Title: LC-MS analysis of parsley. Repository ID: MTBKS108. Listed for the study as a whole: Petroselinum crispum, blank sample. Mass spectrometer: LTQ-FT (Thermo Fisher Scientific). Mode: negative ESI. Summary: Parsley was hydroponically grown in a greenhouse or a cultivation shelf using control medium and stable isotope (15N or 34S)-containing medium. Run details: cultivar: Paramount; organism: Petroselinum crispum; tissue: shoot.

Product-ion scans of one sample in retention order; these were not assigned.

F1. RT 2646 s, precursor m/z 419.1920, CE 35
1. 159.1854;127
2. 160.9587;291
3. 190.9829;52
4. 253.2762;59
5. 287.2582;1000
6. 333.2715;59
7. 357.2997;40
8. 375.1383;63
9. 383.1474;152
10. 387.1102;41

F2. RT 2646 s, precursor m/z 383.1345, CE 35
1. 164.0077;284
2. 179.0660;1000

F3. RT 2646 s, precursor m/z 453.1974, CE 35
1. 161.0557;191
2. 175.0415;209
3. 245.2801;45
4. 277.2169;714
5. 291.1309;73
6. 319.2916;46
7. 335.3074;151
8. 350.0091;51
9. 371.3280;51
10. 391.3006;193
11. 393.2594;659
12. 407.2940;1000
13. 417.2710;87
14. 435.3357;990

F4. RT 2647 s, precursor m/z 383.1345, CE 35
1. 163.9999;260
2. 179.0104;1000

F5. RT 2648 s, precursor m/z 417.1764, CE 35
1. 124.9880;266
2. 131.0385;63
3. 148.9389;170
4. 152.9584;148
5. 161.0730;339
6. 167.1967;154
7. 177.2197;92
8. 240.8088;198
9. 243.0592;54
10. 253.2269;230
11. 254.8740;440
12. 259.2331;230
13. 269.0948;442
14. 285.2303;1000
15. 297.0194;62
16. 330.3933;81
17. 333.0738;104
18. 348.3994;177
19. 361.1006;485
20. 371.2902;198
21. 372.2991;123
22. 373.1148;878
23. 380.4323;307
24. 389.4564;298
25. 397.3286;409
26. 399.1103;772

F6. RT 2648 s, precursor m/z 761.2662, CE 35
1. 339.1484;41
2. 553.2195;1000
3. 714.1713;76
4. 714.8083;120
5. 717.3802;43
6. 725.1663;53
7. 743.2441;42

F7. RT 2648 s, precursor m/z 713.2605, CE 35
1. 329.4024;45
2. 518.4502;51
3. 523.6394;85
4. 524.4152;69
5. 536.5257;67
6. 537.3782;104
7. 554.5517;117
8. 596.5575;49
9. 617.4717;50
10. 621.5668;49
11. 651.4195;73
12. 653.2393;175
13. 663.4193;127
14. 676.8016;52
15. 677.4634;76
16. 680.3838;47
17. 681.3796;296
18. 683.4067;90
19. 694.5901;245
20. 695.4785;1000

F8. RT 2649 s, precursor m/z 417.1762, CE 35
1. 129.8824;122
2. 131.0423;62
3. 136.0379;94
4. 167.1139;361
5. 176.8718;44
6. 198.2122;139
7. 233.1157;122
8. 237.1442;304
9. 242.2450;274
10. 249.1444;212
11. 252.8868;73
12. 255.2473;972
13. 266.2083;76
14. 281.3281;103
15. 285.0540;840
16. 341.1000;85
17. 349.3824;80
18. 357.0830;113
19. 359.2439;245
20. 373.2215;783
21. 390.3945;86
22. 399.3226;1000
23. 401.9813;240

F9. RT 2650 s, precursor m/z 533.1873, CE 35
1. 253.0475;161
2. 257.0449;330
3. 311.0248;113
4. 353.0747;272
5. 363.0812;568
6. 370.8971;1000
7. 375.1625;147
8. 389.2236;793
9. 401.2606;790
10. 419.1266;133
11. 445.3206;156
12. 470.5297;113
13. 473.0440;388
14. 487.0204;317
15. 487.7205;285
16. 488.7031;535
17. 489.4716;685
18. 497.3934;208
19. 503.2003;228
20. 505.5783;240
21. 514.5618;324
22. 515.5688;481

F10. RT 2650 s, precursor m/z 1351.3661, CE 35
1. 1333.3906;1000

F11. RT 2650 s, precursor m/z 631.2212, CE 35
1. 257.1609;74
2. 271.1561;109
3. 281.0838;158
4. 323.3864;82
5. 337.0077;369
6. 338.1675;71
7. 387.3937;285
8. 398.9905;62
9. 419.3502;62
10. 421.0618;230
11. 429.1843;78
12. 433.1864;64
13. 435.3856;130
14. 452.4151;171
15. 468.3858;273
16. 469.2673;112
17. 483.2515;65
18. 484.2977;76
19. 511.0524;288
20. 523.4927;529
21. 525.5757;94
22. 532.4339;124
23. 545.3521;265
24. 555.4017;141
25. 557.4239;68
26. 563.3326;193
27. 571.4401;113
28. 573.3176;327
29. 585.3771;171
30. 586.8181;503
31. 587.5182;538
32. 601.3093;78
33. 603.4982;429
34. 612.2943;384
35. 613.4276;1000
36. 614.0285;171

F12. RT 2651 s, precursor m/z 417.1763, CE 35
1. 145.0998;60
2. 151.9029;68
3. 160.8094;55
4. 162.9410;77
5. 167.0425;65
6. 221.1109;58
7. 237.1449;175
8. 241.2402;245
9. 255.1668;246
10. 257.0457;99
11. 268.9130;107
12. 285.1488;1000
13. 297.3621;48
14. 335.3001;147
15. 341.1951;124
16. 349.2122;381
17. 361.4212;75
18. 373.2837;382
19. 380.3312;102
20. 399.2627;736
21. 403.1068;83

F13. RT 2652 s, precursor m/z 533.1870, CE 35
1. 173.0706;41
2. 292.8641;66
3. 299.1047;114
4. 339.0035;51
5. 347.3760;121
6. 353.2938;80
7. 387.3117;44
8. 389.0906;74
9. 400.0685;67
10. 409.4631;54
11. 413.1567;84
12. 415.3867;80
13. 437.3805;128
14. 440.9039;95
15. 447.1439;59
16. 455.3461;100
17. 471.3638;98
18. 487.1693;1000
19. 489.2387;225
20. 501.2386;144
21. 515.3272;647

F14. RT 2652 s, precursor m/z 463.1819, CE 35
1. 173.0117;42
2. 175.0296;82
3. 193.0655;437
4. 235.0653;229
5. 300.0690;274
6. 301.1702;1000
7. 337.2499;132
8. 403.2667;51
9. 417.3463;113
10. 445.3574;49

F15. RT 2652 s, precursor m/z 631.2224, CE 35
1. 255.0755;178
2. 265.0761;155
3. 345.8676;127
4. 379.1275;149
5. 399.2446;112
6. 401.1906;127
7. 431.1145;143
8. 433.2329;156
9. 443.3398;129
10. 453.3073;147
11. 468.2347;144
12. 484.2757;161
13. 487.5510;187
14. 492.0592;676
15. 502.1043;149
16. 509.4927;149
17. 511.1755;150
18. 514.1542;177
19. 523.4892;323
20. 539.2189;141
21. 541.4093;228
22. 545.2469;1000
23. 557.5450;115
24. 559.4222;642
25. 563.5167;493
26. 570.2418;215
27. 573.3210;836
28. 575.4157;241
29. 585.3474;214
30. 586.4904;112
31. 587.4503;828
32. 603.4422;735
33. 612.4733;429
34. 613.3521;996
35. 614.3674;134
36. 621.1524;118

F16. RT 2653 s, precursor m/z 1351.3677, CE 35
1. 757.6628;1000

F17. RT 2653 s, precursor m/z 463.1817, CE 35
1. 173.0557;41
2. 174.9859;58
3. 192.9814;481
4. 235.0492;202
5. 300.0852;210
6. 301.0756;1000
7. 337.1663;131
8. 403.1974;58
9. 417.2919;179
10. 445.3694;53

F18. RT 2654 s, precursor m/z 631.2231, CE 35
1. 241.1067;87
2. 273.1774;198
3. 274.3156;92
4. 315.2164;82
5. 387.1122;139
6. 400.3517;275
7. 421.2894;195
8. 443.1899;86
9. 453.3838;89
10. 454.4372;95
11. 455.4451;170
12. 462.4248;151
13. 480.3062;326
14. 484.4066;85
15. 511.2980;193
16. 513.4570;101
17. 523.2786;143
18. 544.3830;116
19. 545.3388;582
20. 549.7128;85
21. 559.4243;309
22. 563.1538;119
23. 568.0936;75
24. 569.6831;122
25. 571.3240;205
26. 573.3175;142
27. 578.3824;205
28. 583.2900;247
29. 586.1536;82
30. 587.4411;1000
31. 594.0799;272
32. 595.5680;271
33. 601.3581;87
34. 603.3599;860
35. 612.3759;280
36. 613.4202;998

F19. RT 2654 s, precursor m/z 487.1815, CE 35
1. 369.0855;73
2. 387.3250;87
3. 401.2276;332
4. 427.2051;54
5. 443.1767;1000
6. 469.2366;193

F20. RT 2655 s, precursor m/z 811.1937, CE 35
1. 767.2672;1000

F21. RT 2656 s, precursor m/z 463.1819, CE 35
1. 157.0197;41
2. 173.0153;50
3. 175.0640;128
4. 193.0450;671
5. 235.0629;265
6. 300.2187;323
7. 301.1991;1000
8. 331.2955;70
9. 337.1074;228
10. 343.0958;60
11. 403.2407;82
12. 417.2089;266
13. 445.2688;162

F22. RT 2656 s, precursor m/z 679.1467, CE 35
1. 513.1612;292
2. 563.3271;220
3. 635.0771;1000

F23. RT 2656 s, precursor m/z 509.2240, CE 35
1. 315.3146;45
2. 329.2834;80
3. 347.2975;278
4. 449.3848;63
5. 463.2862;1000
6. 465.1592;52
7. 491.2941;77

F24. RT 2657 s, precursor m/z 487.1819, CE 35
1. 307.3113;70
2. 387.1644;65
3. 401.2768;448
4. 425.1894;42
5. 441.2825;120
6. 443.1558;1000
7. 469.2427;173

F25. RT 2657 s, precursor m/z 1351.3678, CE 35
1. 1002.4399;1000
2. 1026.2526;857
3. 1333.9437;565

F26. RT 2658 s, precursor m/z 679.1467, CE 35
1. 513.1713;278
2. 563.2924;187
3. 635.0710;1000

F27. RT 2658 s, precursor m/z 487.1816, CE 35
1. 339.2776;48
2. 367.2474;52
3. 369.0404;53
4. 387.2318;147
5. 401.1757;338
6. 427.2439;64
7. 441.2989;64
8. 443.1513;1000
9. 469.1588;302

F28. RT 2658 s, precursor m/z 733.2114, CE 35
1. 269.0639;160
2. 462.5596;62
3. 545.1399;397
4. 555.4172;44
5. 563.2869;1000
6. 605.2864;461
7. 609.3556;51
8. 610.5740;45
9. 647.1013;302
10. 673.4884;78
11. 689.2913;637
12. 697.4442;58
13. 710.7940;63
14. 715.5015;135

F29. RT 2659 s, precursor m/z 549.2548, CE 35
1. 194.9770;51
2. 210.8280;46
3. 295.1949;99
4. 315.0419;70
5. 318.8996;68
6. 339.1074;63
7. 355.2879;128
8. 369.0659;45
9. 373.3295;1000
10. 379.3305;72
11. 387.0469;49
12. 417.2620;128
13. 419.4677;73
14. 487.3270;136
15. 489.4327;133
16. 505.2673;89
17. 505.9977;95
18. 507.4413;136
19. 521.3492;162
20. 531.2908;397

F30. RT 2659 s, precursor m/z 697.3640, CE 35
1. 359.4250;134
2. 503.3834;99
3. 520.4373;44
4. 521.4019;320
5. 561.3381;47
6. 609.4227;69
7. 617.4901;119
8. 636.9811;73
9. 637.6054;75
10. 649.5143;85
11. 661.3286;74
12. 667.6697;83
13. 678.3528;134
14. 679.4119;1000

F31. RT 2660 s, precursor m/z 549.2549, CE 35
1. 373.3511;1000
2. 387.3270;46
3. 415.3109;82
4. 417.3975;43
5. 487.3935;127
6. 489.4654;77
7. 505.3651;50
8. 507.2841;115
9. 531.4068;299

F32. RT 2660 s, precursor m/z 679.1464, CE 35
1. 503.4388;117
2. 513.2953;103
3. 563.3683;1000
4. 589.4747;57
5. 603.3459;166
6. 635.2277;287
7. 646.0148;59
8. 647.2333;139
9. 648.2750;45
10. 661.3452;298

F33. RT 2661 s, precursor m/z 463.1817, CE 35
1. 157.0057;56
2. 173.0008;78
3. 174.9392;155
4. 192.9928;1000
5. 194.0542;78
6. 235.1214;431
7. 300.1003;96
8. 301.1467;537
9. 302.0536;226
10. 331.1437;130
11. 337.1120;332
12. 338.1373;42
13. 355.1084;42
14. 403.2602;113
15. 445.2779;174

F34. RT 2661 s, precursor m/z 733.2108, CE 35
1. 269.0213;95
2. 463.0671;99
3. 545.2662;578
4. 563.3154;967
5. 569.1446;44
6. 570.7639;66
7. 605.2388;341
8. 647.1939;391
9. 654.3630;61
10. 689.2841;1000
11. 691.2161;57
12. 697.2520;41
13. 714.3522;92
14. 715.4027;180

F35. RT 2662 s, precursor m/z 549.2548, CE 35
1. 373.2891;835
2. 387.1755;83
3. 413.2407;55
4. 417.3755;53
5. 489.3155;80
6. 503.3565;1000
7. 505.3657;94
8. 531.2169;148

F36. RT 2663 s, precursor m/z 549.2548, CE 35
1. 225.0136;138
2. 263.0616;325
3. 346.1385;55
4. 369.2313;102
5. 373.7003;390
6. 374.4333;1000
7. 381.0706;119
8. 387.2214;273
9. 388.3417;117
10. 389.4523;92
11. 435.1926;55
12. 461.9776;82
13. 488.1968;183
14. 489.4099;396
15. 490.2855;47
16. 492.4433;74
17. 495.5372;156
18. 505.2071;348
19. 507.6193;74
20. 532.2493;815
21. 532.8713;70

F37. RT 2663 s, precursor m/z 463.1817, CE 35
1. 173.0414;77
2. 175.0342;128
3. 193.0085;1000
4. 194.0726;61
5. 234.9772;384
6. 236.0961;43
7. 300.1050;78
8. 301.0599;517
9. 302.1487;173
10. 331.2307;114
11. 337.2028;325
12. 338.1918;49
13. 403.1952;110
14. 445.3067;114

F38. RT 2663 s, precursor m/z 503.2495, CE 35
1. 161.0718;67
2. 371.2908;1000
3. 457.1854;538

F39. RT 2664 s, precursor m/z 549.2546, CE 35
1. 225.1315;88
2. 373.2472;49
3. 374.2112;403
4. 375.2946;84
5. 388.4031;42
6. 395.3572;62
7. 402.3019;91
8. 417.3073;59
9. 418.4966;395
10. 426.9562;77
11. 433.1387;42
12. 441.1749;103
13. 489.4562;72
14. 504.3839;1000
15. 506.4951;130
16. 507.2454;259
17. 508.5285;73
18. 514.2202;48
19. 532.0685;125
20. 533.4860;183

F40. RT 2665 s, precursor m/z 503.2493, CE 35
1. 161.0406;80
2. 371.2422;1000
3. 457.2576;827
